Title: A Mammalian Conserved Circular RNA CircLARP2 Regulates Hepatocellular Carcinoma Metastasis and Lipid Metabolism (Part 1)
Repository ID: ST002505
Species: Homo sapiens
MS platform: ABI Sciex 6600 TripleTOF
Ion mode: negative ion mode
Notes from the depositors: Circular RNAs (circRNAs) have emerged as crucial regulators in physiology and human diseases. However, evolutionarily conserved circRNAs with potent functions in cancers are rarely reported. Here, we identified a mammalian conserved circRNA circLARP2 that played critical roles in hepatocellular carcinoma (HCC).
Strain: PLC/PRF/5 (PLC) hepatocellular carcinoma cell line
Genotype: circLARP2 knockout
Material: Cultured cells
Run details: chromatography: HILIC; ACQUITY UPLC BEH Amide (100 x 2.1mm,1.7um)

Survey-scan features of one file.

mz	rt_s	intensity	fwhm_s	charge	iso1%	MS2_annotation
129.019	427	1.6e4	5	1	6
233.077	428	2.7e4	8	1	9	C8H13N2O6-
478.177	430	2.0e4	5	1	16	C17H28N5O11-
405.159	431	2.0e4	5	1	17	C15H25N4O9-
448.167	431	1.2e4	4	-	-
229.082	432	2.8e4	4	1	9
343.091	433	3.8e4	6	1	10	C10H20N2O9P-
296.035	433	3.5e4	6	1	7
243.026	434	1.3e5	6	1	4
487.061	434	1.7e4	2	-	-
219.060	434	9.9e3	4	-	-
808.116	435	2.0e4	3	1	26
604.057	435	1.2e4	5	-	-
632.201	435	1.2e4	4	-	-
563.027	435	1.1e4	6	1	24
540.051	436	4.0e5	4	1	15
96.960	436	1.7e5	4	-	-
558.063	436	9.6e4	3	1	13
522.041	436	8.8e4	4	-	-	C15H18N5O12P2-
340.995	436	6.0e4	4	1	6
79.957	436	1.7e4	4	-	-
601.128	436	1.1e4	4	-	-
662.101	437	2.3e4	7	1	33
326.978	437	1.6e4	4	-	-
760.067	437	1.1e4	3	1	26
300.038	438	2.7e4	4	-	-	C8H14NO9S-
499.018	439	2.9e4	4	1	20
578.983	439	1.1e4	3	-	-
333.058	440	1.7e5	4	1	12	C9H18O11P-
494.045	440	1.4e4	6	-	-
606.072	440	9.9e6	5	1	15
604.166	440	2.6e4	6	1	26
563.067	440	2.0e4	4	1	23
806.998	441	1.6e5	4	-	-
302.528	441	4.4e4	4	2	22
628.053	441	4.3e4	4	1	44
709.021	441	2.9e4	5	1	40
1010.077	441	2.6e4	4	1	50
642.896	441	1.2e4	3	-	-
402.994	442	7.0e5	5	1	10
482.963	442	7.9e4	4	1	11
809.153	442	5.2e4	6	1	40
238.891	442	5.0e4	3	-	-
464.949	442	1.6e4	4	-	-
202.071	442	1.1e4	6	-	-
621.035	443	1.1e4	4	-	-
684.055	444	1.2e4	9	-	-
684.046	444	1.0e4	5	-	-
535.037	445	7.8e4	3	1	19	C14H21N2O16P2-
110.985	446	1.2e4	9	-	-
436.154	447	2.2e4	3	-	-
617.238	448	1.8e4	4	1	33
481.071	448	1.1e4	5	-	-
296.036	448	1.0e4	5	1	13	C8H14N3O5S2-
346.053	448	8.0e4	6	1	9
189.051	448	3.0e4	4	1	8
613.138	450	3.4e5	3	1	17
322.043	450	6.8e4	3	-	-
462.098	450	3.6e4	4	1	12
171.006	450	3.5e4	8	-	-
497.101	450	3.1e4	3	1	17
402.077	450	2.6e4	4	-	-
290.087	450	2.6e4	4	-	-	C11H16NO8-
305.045	450	2.5e4	6	1	11
305.041	450	2.6e4	6	1	11
229.012	450	1.7e4	9	-	-
370.055	450	1.5e4	4	-	-
603.076	450	1.5e4	6	-	-
515.109	450	1.1e4	3	1	19
585.064	452	1.2e4	3	1	21
587.028	452	1.2e4	8	-	-
402.994	453	5.3e5	6	1	11
806.994	453	1.7e4	3	1	29
709.025	453	9.8e3	4	-	-
565.045	454	3.9e6	6	1	15	C15H23N2O17P2-
482.959	454	8.3e4	6	1	10
727.098	454	2.1e4	6	-	-
1131.090	454	1.1e4	3	1	24
464.948	454	9.9e3	4	-	-
210.027	454	2.8e4	6	1	6
421.060	455	1.5e4	6	1	19
482.964	456	5.3e4	3	-	-
604.054	458	3.7e4	9	1	21	C17H24N3O17P2-
303.081	458	1.6e4	5	1	10
229.010	459	1.3e4	8	-	-
271.055	460	2.9e4	3	-	-	C10H11N2O7-
624.082	460	1.2e4	8	1	30
323.027	461	5.6e4	9	-	-
463.168	461	1.5e4	5	1	19	C17H27N4O11-
601.105	461	1.1e4	7	-	-	C16H31N2O18P2-
453.074	461	1.1e4	4	1	18
300.048	461	1.2e5	9	-	-	C8H15NO9P-
463.165	461	1.5e4	5	1	19	C17H27N4O11-
524.112	461	1.0e4	4	-	-
378.026	462	9.8e3	8	-	-
588.075	463	2.7e4	4	1	16	C16H24N5O15P2-
354.060	464	3.1e4	6	-	-
168.990	467	2.4e4	7	1	3
449.152	467	5.9e4	4	1	15	C16H25N4O11-
259.022	468	4.7e4	8	1	6
275.089	470	1.7e4	4	1	8	C10H15N2O7-
166.975	470	1.0e5	5	1	3
621.036	470	2.4e4	4	1	19
334.957	470	1.8e4	4	1	8
148.965	470	1.1e4	5	-	-
78.958	471	1.7e5	8	-	-
426.021	472	1.6e5	8	-	-
261.072	472	2.3e4	3	1	11	C9H13N2O7-
290.967	472	2.4e5	4	1	4
482.099	472	1.3e5	5	1	13
329.021	472	5.4e4	7	1	10
582.942	472	3.2e4	3	1	11
184.985	473	3.4e4	11	-	-
458.950	473	2.3e4	6	-	-
229.045	473	9.8e3	3	-	-
476.961	474	1.1e4	4	1	13
577.011	475	3.6e4	3	-	-	C15H19N2O18P2-
533.020	475	2.2e4	3	1	15	C14H19N2O16P2-
404.999	476	2.6e4	9	-	-
480.974	476	1.3e4	7	-	-
402.994	478	1.2e6	8	1	9
579.025	482	2.9e6	3	1	14	C15H21N2O18P2-
582.033	482	1.3e4	5	-	-
302.051	484	2.7e4	3	-	-	C11H12NO9-
320.064	484	2.1e4	3	-	-	C11H14NO10-
387.116	484	1.5e4	19	1	20	C12H24N2O10P-
652.098	484	3.2e4	3	-	-
403.992	486	5.0e4	9	-	-
505.987	486	2.3e4	8	1	18
402.010	486	2.2e4	8	-	-
194.946	486	2.0e4	8	-	-
352.966	486	1.4e4	3	-	-
644.152	486	1.1e4	3	1	24
558.016	486	1.0e4	3	-	-
176.936	486	4.1e4	7	-	-
318.858	486	1.4e4	3	-	-
96.969	487	6.7e4	13	-	-
482.958	488	5.8e5	3	1	7
78.958	488	3.2e5	17	-	-
577.008	488	2.3e4	6	1	16	C15H19N2O18P2-
376.095	489	1.1e4	3	1	21	C13H18N3O10-
565.046	490	2.8e4	8	1	15
606.075	490	1.1e5	9	1	15
554.120	490	2.6e4	5	1	25
482.100	490	1.5e4	8	-	-
611.142	491	4.2e5	3	1	19
145.098	492	9.9e3	42	-	-
425.079	494	8.6e4	14	-	-
350.102	494	1.2e4	16	1	20	C12H20N3O7S-
173.009	496	1.5e4	22	1	7
191.018	496	3.6e5	26	1	5	Citric acid, C6H8O7 [M-H]-
111.008	496	3.3e4	27	-	-
280.034	496	2.5e4	14	1	7
242.079	497	6.8e4	14	1	7	C7H17NO6P-
168.043	498	1.7e5	14	1	4
182.058	498	1.3e4	19	-	-	C5H13NO4P-
606.073	516	3.1e4	13	1	16
425.079	544	1.3e4	13	-	-
60.993	550	1.6e4	108	-	-
76.970	630	2.4e4	47	-	-
